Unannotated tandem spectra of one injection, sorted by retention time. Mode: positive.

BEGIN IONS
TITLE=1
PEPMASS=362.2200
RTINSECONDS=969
345.198 100
344.377 43
97.066 18
99.124 14
327.162 13
302.212 12
113.119 11
123.064 11
157.141 9
115.103 8
132.077 8
101.104 8
111.141 7
243.229 7
151.153 6
281.151 6
181.087 5
260.222 5
259.273 5
95.081 5
127.145 5
232.064 5
END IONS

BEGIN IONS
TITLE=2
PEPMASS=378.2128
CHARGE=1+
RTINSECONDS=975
360.349 100
361.239 63
99.067 53
318.086 44
157.081 38
369.382 37
115.068 37
97.061 29
359.384 28
248.110 27
101.056 26
123.039 23
113.047 17
343.282 17
141.130 14
319.238 12
320.327 11
290.269 11
342.400 10
159.155 10
109.131 9
227.244 9
END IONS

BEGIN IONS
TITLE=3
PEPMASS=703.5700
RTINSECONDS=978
184.070 100
185.056 22
684.674 10
685.633 9
186.105 6
686.588 1
END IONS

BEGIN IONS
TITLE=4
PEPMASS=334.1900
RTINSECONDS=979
317.129 100
316.286 74
215.119 53
101.027 31
169.098 28
97.041 27
157.149 25
114.993 24
299.156 22
171.189 21
113.126 21
109.105 16
204.171 13
111.101 13
123.098 13
149.114 12
167.091 12
274.254 11
275.970 10
271.133 8
236.291 7
203.225 7
END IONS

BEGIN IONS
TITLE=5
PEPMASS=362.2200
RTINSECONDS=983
345.259 100
344.303 43
99.047 18
327.174 15
302.090 11
97.071 11
243.207 10
232.186 10
157.067 9
113.079 9
260.202 7
101.132 7
132.104 7
181.178 7
343.369 6
115.151 6
111.109 6
123.088 6
271.193 5
285.126 5
304.155 4
299.105 4
END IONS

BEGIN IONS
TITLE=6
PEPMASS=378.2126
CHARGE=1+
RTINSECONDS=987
360.348 100
361.300 85
99.119 50
157.175 37
141.045 35
113.138 29
248.181 27
359.395 26
318.164 24
343.285 22
123.150 20
342.242 14
101.121 13
195.174 12
231.168 11
334.262 11
137.122 10
109.122 9
167.217 8
125.101 8
131.113 8
127.060 8
END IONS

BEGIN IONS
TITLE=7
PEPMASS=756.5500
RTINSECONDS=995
184.048 100
185.032 21
186.035 5
527.483 1
END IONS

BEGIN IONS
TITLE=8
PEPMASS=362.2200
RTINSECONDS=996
345.187 100
344.278 32
99.104 20
101.063 17
113.086 13
132.130 13
302.242 10
327.237 9
157.054 8
181.177 7
123.126 7
95.068 7
115.079 6
139.118 6
111.048 5
303.156 5
141.088 5
304.217 5
347.250 5
215.113 5
270.321 5
275.151 4
END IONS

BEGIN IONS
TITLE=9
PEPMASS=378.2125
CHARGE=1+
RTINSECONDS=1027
360.288 100
361.245 66
157.094 47
99.043 38
115.014 35
97.105 32
248.129 22
141.116 20
359.418 18
111.015 17
123.044 16
113.016 16
171.036 14
290.226 13
343.214 13
318.296 13
142.130 13
369.288 11
319.207 11
327.310 9
231.154 8
333.214 8
END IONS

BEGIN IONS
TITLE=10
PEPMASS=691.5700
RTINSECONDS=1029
184.074 100
185.077 26
186.078 10
125.000 2
END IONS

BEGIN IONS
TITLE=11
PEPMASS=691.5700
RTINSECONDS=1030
184.042 100
185.046 29
673.630 11
186.021 10
593.575 8
592.618 6
672.573 5
END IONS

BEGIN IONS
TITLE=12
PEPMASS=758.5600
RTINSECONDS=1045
184.046 100
185.068 23
186.065 6
698.572 2
699.656 2
503.260 2
END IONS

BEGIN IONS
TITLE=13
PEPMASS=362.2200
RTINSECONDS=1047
345.206 100
344.300 44
99.050 18
157.157 14
113.060 14
302.261 13
97.136 12
327.246 12
243.251 11
111.132 8
115.156 8
259.124 7
123.129 7
215.244 6
232.210 6
317.334 6
137.091 5
281.091 5
260.310 5
334.049 4
305.257 4
285.258 4
END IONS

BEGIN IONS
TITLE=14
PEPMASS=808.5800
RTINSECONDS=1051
184.024 100
185.063 19
748.564 6
186.036 4
747.573 2
749.625 2
790.590 1
621.378 1
END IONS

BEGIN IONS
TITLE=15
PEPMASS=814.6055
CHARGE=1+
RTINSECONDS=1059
756.638 100
629.590 13
673.361 7
674.258 5
754.724 5
755.629 4
502.369 3
797.711 3
796.692 3
627.668 3
628.628 3
779.671 2
544.408 2
500.330 2
796.042 2
805.807 2
503.412 1
782.691 1
504.362 1
662.336 1
END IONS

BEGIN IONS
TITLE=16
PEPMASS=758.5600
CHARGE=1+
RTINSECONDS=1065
184.043 100
185.064 25
186.062 7
503.255 2
429.081 1
END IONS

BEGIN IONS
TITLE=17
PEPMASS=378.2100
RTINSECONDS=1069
360.336 100
361.309 84
99.092 53
157.009 35
248.139 33
343.183 30
318.263 28
115.135 28
141.145 27
113.084 25
97.105 23
101.123 22
359.371 21
111.131 16
123.146 16
327.240 13
342.416 12
320.188 12
191.220 10
290.354 8
142.152 8
231.226 8
END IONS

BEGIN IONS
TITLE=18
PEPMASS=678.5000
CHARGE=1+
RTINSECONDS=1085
537.479 100
184.074 27
536.476 13
535.472 11
678.496 10
133.086 6
323.258 6
95.085 5
291.230 5
311.295 4
407.159 4
254.259 4
97.100 3
121.101 3
255.231 3
109.101 3
123.117 3
209.189 3
507.946 2
408.164 2
559.388 2
414.375 2
END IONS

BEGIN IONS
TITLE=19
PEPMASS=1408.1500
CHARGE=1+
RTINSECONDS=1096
184.074 100
185.077 11
125.000 10
98.984 4
186.078 2
104.107 2
END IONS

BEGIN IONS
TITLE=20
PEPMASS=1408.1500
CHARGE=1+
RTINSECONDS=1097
704.635 100
703.769 88
887.715 77
886.792 55
705.570 20
888.662 18
718.660 4
717.672 4
889.654 3
686.670 3
706.517 3
685.636 2
807.797 1
367.189 1
END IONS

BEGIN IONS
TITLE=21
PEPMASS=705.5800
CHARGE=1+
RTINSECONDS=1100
184.074 100
185.077 25
186.078 10
125.000 4
END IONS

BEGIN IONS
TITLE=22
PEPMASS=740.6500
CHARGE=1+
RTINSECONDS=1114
184.039 100
185.057 22
722.774 12
186.030 7
710.917 6
723.557 4
599.482 3
681.608 3
721.755 3
500.440 2
END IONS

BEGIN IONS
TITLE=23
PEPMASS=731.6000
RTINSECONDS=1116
184.096 100
185.071 24
713.729 19
186.060 13
682.262 10
681.387 2
714.450 1
654.648 1
END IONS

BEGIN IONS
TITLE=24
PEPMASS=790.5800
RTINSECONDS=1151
184.071 100
649.645 19
662.682 11
550.387 11
502.389 7
650.724 5
478.386 5
504.403 4
731.585 4
605.587 4
503.471 3
480.387 2
601.603 1
760.990 1
184.975 1
END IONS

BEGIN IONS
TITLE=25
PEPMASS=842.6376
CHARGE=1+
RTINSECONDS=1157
659.501 100
184.073 46
146.982 38
783.491 17
637.519 15
377.316 3
513.235 2
623.473 2
635.366 2
246.098 2
235.735 2
188.912 2
374.897 2
777.255 2
123.952 2
339.840 2
165.215 2
94.981 2
END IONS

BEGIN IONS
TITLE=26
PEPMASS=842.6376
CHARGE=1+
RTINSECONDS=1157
783.536 100
784.591 20
659.646 11
842.643 5
184.088 1
END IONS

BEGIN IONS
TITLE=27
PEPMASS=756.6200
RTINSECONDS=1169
184.075 100
185.067 31
186.035 16
631.703 3
632.660 3
187.145 1
697.670 1
END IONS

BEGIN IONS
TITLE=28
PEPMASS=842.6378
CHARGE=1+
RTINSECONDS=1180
783.621 100
784.658 72
782.644 15
184.056 14
825.562 6
659.463 3
810.717 3
824.892 3
767.717 2
824.225 2
806.838 2
462.376 2
500.363 2
657.551 2
528.449 2
794.754 2
658.640 2
788.917 1
550.554 1
791.632 1
820.650 1
807.636 1
END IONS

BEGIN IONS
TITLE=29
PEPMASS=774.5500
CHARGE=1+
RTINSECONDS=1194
184.097 100
390.314 39
185.063 19
385.279 9
756.612 8
649.619 5
650.621 4
186.054 3
715.613 2
511.532 1
END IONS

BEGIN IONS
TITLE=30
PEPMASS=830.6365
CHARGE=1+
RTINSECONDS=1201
647.561 100
184.074 57
771.556 28
146.982 23
646.553 14
647.431 14
185.078 6
625.516 4
464.355 3
124.999 3
162.956 3
104.107 2
731.507 2
607.572 2
640.088 2
806.859 2
380.163 2
810.550 2
477.508 2
114.147 2
165.990 2
179.191 2
END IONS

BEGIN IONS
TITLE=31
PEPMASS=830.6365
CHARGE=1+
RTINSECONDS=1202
771.614 100
770.827 11
647.556 11
772.667 5
184.147 4
790.612 4
794.597 3
813.587 3
791.667 2
812.798 2
795.659 2
504.426 2
526.426 1
816.720 1
END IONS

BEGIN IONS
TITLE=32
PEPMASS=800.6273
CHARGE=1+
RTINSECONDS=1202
184.034 100
771.681 28
771.059 24
741.571 20
185.026 17
464.447 16
490.386 14
611.598 5
742.571 4
782.669 4
676.661 4
186.105 4
740.678 4
520.386 3
585.637 3
675.657 3
465.498 3
783.639 3
491.345 2
768.755 2
757.622 2
495.500 2
END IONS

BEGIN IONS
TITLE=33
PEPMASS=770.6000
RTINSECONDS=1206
184.039 100
185.029 22
186.055 6
503.405 1
646.580 1
END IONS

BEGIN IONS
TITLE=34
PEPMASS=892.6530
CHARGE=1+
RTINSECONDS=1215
834.732 100
761.726 71
760.709 15
833.647 9
874.893 5
832.679 4
756.676 4
875.669 4
550.462 3
554.481 2
490.378 2
857.697 2
874.270 1
856.727 1
807.469 1
843.582 1
END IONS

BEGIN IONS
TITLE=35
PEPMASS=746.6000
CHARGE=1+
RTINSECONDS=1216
703.539 100
184.061 93
185.046 22
605.540 17
623.528 9
186.019 7
386.275 5
481.294 4
463.310 2
164.048 1
729.627 1
728.674 1
END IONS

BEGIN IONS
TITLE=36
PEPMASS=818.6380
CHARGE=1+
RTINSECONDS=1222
760.614 100
759.613 36
184.036 11
689.759 10
690.520 6
758.637 5
676.418 3
782.608 3
677.181 3
654.779 2
478.454 2
800.671 2
801.704 2
504.404 2
492.860 1
581.490 1
505.481 1
552.462 1
691.344 1
END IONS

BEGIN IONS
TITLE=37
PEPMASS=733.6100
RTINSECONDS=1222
184.073 100
185.077 26
186.078 11
125.000 2
END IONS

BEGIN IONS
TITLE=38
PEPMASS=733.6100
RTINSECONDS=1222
184.036 100
185.078 28
715.650 18
186.041 10
609.610 2
587.700 1
714.754 1
END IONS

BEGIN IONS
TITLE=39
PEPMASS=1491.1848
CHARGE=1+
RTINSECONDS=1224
943.727 100
944.735 76
760.685 71
731.706 55
761.669 51
732.692 35
774.665 9
775.722 6
745.608 3
746.655 3
713.681 2
714.816 2
863.804 2
1433.241 2
914.825 1
864.869 1
915.865 1
END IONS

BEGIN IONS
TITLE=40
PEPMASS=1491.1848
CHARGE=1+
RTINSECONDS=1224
943.702 100
760.659 69
731.649 49
774.695 9
745.701 3
914.732 2
713.656 2
863.782 1
884.718 1
1432.312 1
END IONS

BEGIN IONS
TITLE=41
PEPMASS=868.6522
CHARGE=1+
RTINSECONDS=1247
810.713 100
809.673 12
808.697 6
464.419 2
530.400 2
506.604 2
504.511 2
860.374 1
832.850 1
526.519 1
685.724 1
END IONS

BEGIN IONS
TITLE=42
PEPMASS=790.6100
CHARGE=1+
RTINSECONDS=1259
184.074 100
185.077 37
186.078 34
187.081 7
125.000 4
649.517 1
END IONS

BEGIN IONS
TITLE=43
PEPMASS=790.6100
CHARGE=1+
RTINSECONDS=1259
184.051 100
185.075 41
186.061 35
649.573 8
747.587 8
187.044 8
731.643 3
526.544 1
END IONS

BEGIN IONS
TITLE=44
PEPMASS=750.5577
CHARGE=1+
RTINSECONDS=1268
625.639 100
626.613 81
184.074 72
364.304 43
663.562 16
185.061 15
732.631 12
387.312 11
392.334 9
390.305 9
706.756 5
707.647 5
609.719 4
603.703 4
651.745 4
706.128 3
186.118 3
604.678 3
627.550 2
359.229 2
733.847 2
608.644 1
END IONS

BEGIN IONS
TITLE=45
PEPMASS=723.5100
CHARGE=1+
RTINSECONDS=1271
664.529 100
663.570 63
705.635 54
599.682 51
706.665 25
184.141 21
704.847 15
714.628 14
598.644 14
593.410 12
185.158 11
186.124 10
577.610 8
662.929 8
665.425 7
693.564 7
607.449 6
576.720 6
625.541 6
582.707 6
679.450 6
688.287 5
END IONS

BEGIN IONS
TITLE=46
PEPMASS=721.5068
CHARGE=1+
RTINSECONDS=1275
184.074 100
185.077 31
186.078 16
125.000 4
261.038 2
347.023 1
404.187 1
643.773 1
294.941 1
606.035 1
359.748 1
606.105 1
END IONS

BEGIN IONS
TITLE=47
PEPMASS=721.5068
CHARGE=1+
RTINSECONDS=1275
184.042 100
185.043 30
186.094 17
283.355 10
703.588 6
479.357 6
480.524 5
663.479 4
704.839 3
255.277 3
478.449 3
575.583 3
596.877 3
661.735 2
401.240 2
591.617 2
685.575 2
647.509 2
702.700 2
661.003 2
570.609 2
597.760 2
END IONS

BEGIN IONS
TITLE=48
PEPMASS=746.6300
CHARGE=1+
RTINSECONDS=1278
184.087 100
605.667 35
185.069 18
728.736 9
604.714 6
603.578 3
186.051 2
505.416 2
506.567 2
727.820 1
504.381 1
END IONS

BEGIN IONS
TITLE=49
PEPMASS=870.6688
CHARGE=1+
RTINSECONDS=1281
812.669 100
811.727 14
810.651 4
184.159 3
528.565 2
835.692 2
834.753 2
788.725 1
838.578 1
687.630 1
727.729 1
852.284 1
END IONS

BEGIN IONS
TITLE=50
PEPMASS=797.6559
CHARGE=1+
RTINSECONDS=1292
184.068 100
779.744 13
797.651 9
185.058 8
737.640 8
738.617 8
186.127 3
528.380 3
527.387 2
755.572 1
END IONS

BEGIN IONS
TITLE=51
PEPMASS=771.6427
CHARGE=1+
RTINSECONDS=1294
184.073 100
711.634 19
753.735 13
712.620 6
710.669 4
185.117 2
504.405 1
367.170 1
END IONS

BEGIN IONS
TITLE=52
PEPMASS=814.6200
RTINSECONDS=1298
184.033 100
771.518 20
185.037 18
367.295 3
186.056 3
754.628 2
796.664 1
525.512 1
691.684 1
END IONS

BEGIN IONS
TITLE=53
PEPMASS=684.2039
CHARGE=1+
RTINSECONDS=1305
341.018 100
359.029 90
355.071 64
221.085 47
149.045 37
429.089 33
225.043 32
285.010 23
281.051 20
266.285 20
239.095 18
400.986 17
299.062 14
266.999 9
207.032 8
147.066 8
223.064 7
418.996 6
475.004 6
167.056 5
324.986 4
415.038 4
END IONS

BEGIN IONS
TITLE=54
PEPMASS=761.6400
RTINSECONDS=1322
184.033 100
185.018 28
743.696 15
186.047 10
742.679 7
END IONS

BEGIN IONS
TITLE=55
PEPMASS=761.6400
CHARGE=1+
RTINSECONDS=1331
184.087 100
185.071 24
743.732 17
186.085 9
742.716 4
637.706 1
744.700 1
END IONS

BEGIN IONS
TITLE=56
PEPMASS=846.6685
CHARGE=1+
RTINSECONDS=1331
787.682 100
788.748 78
816.147 13
828.807 11
807.785 9
816.822 8
829.593 8
833.839 7
786.735 7
781.750 7
661.687 6
663.771 5
817.739 5
834.704 4
704.691 3
547.305 3
809.261 3
530.449 3
575.635 3
811.565 3
815.020 3
718.057 3
END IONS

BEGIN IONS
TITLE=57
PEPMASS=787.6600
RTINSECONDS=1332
184.093 100
185.094 24
769.847 16
186.096 9
768.726 7
END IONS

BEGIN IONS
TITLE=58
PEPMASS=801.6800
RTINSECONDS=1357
184.088 100
782.770 18
185.042 17
783.774 8
801.682 3
186.048 2
END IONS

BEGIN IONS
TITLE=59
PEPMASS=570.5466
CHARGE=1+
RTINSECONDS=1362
272.308 100
225.219 49
299.261 49
254.300 23
328.337 19
553.423 10
135.106 8
137.153 5
123.109 5
207.202 5
END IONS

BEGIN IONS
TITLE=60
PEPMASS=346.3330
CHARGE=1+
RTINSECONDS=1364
272.309 100
254.305 54
121.092 22
135.114 20
271.336 14
149.120 12
328.332 8
81.081 7
329.284 6
111.119 6
96.088 5
136.163 5
164.205 3
252.315 3
211.238 3
155.140 3
122.070 2
125.164 2
END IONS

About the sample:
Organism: Homo sapiens
Mass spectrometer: LTQ Velos ETD
Study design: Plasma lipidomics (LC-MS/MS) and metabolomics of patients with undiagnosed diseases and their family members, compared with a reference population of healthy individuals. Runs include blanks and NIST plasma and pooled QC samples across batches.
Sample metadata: method: LC-MS/MS lipidomics, positive mode; material: blood plasma
Dataset: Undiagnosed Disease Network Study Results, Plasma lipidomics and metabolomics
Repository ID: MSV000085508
